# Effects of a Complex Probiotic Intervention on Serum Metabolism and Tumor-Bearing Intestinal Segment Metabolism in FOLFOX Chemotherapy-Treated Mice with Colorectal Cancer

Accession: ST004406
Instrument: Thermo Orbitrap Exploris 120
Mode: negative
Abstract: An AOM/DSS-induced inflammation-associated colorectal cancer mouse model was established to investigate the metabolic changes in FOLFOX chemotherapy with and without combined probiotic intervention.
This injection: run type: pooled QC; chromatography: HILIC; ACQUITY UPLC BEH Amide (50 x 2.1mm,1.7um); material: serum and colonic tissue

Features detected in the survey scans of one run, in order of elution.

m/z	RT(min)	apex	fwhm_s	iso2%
617.006	4.61	2.3e5	6	-
541.012	4.61	1.5e5	7	-
378.011	4.62	1.1e6	8	-
519.030	4.62	4.3e5	7	-
415.967	4.62	1.7e5	9	-
168.042	4.63	1.5e6	8	-
463.100	4.63	3.4e5	5	-
392.071	4.63	2.3e5	5	-
611.920	4.63	2.2e5	9	-
425.144	4.63	1.7e5	5	-
681.035	4.63	1.6e5	7	-
475.988	4.64	1.8e6	9	4
573.964	4.64	9.1e5	9	-
399.993	4.64	4.8e5	9	-
561.076	4.64	4.8e5	7	-
659.053	4.64	4.0e5	6	-
757.030	4.64	3.1e5	6	-
855.006	4.64	2.5e5	6	-
513.944	4.64	2.2e5	10	-
583.059	4.64	1.5e5	7	-
497.970	4.65	5.5e5	10	-
595.946	4.65	5.3e5	10	-
693.923	4.65	3.7e5	9	-
671.941	4.65	3.3e5	8	-
791.899	4.65	1.9e5	9	-
709.896	4.65	1.7e5	10	-
243.082	4.66	2.1e5	8	-
362.037	4.66	1.9e5	9	-
338.987	4.67	1.4e6	8	2
512.821	4.70	2.7e5	20	-
510.859	4.71	2.4e5	21	-
314.904	4.72	1.4e6	43	-
412.881	4.72	1.1e6	24	-
186.964	4.72	1.1e6	36	-
194.937	4.72	8.2e5	22	-
428.855	4.72	4.7e5	22	-
232.901	4.72	4.1e5	47	-
196.894	4.73	1.6e6	12	-
334.878	4.73	8.7e5	12	-
312.941	4.73	2.2e5	10	-
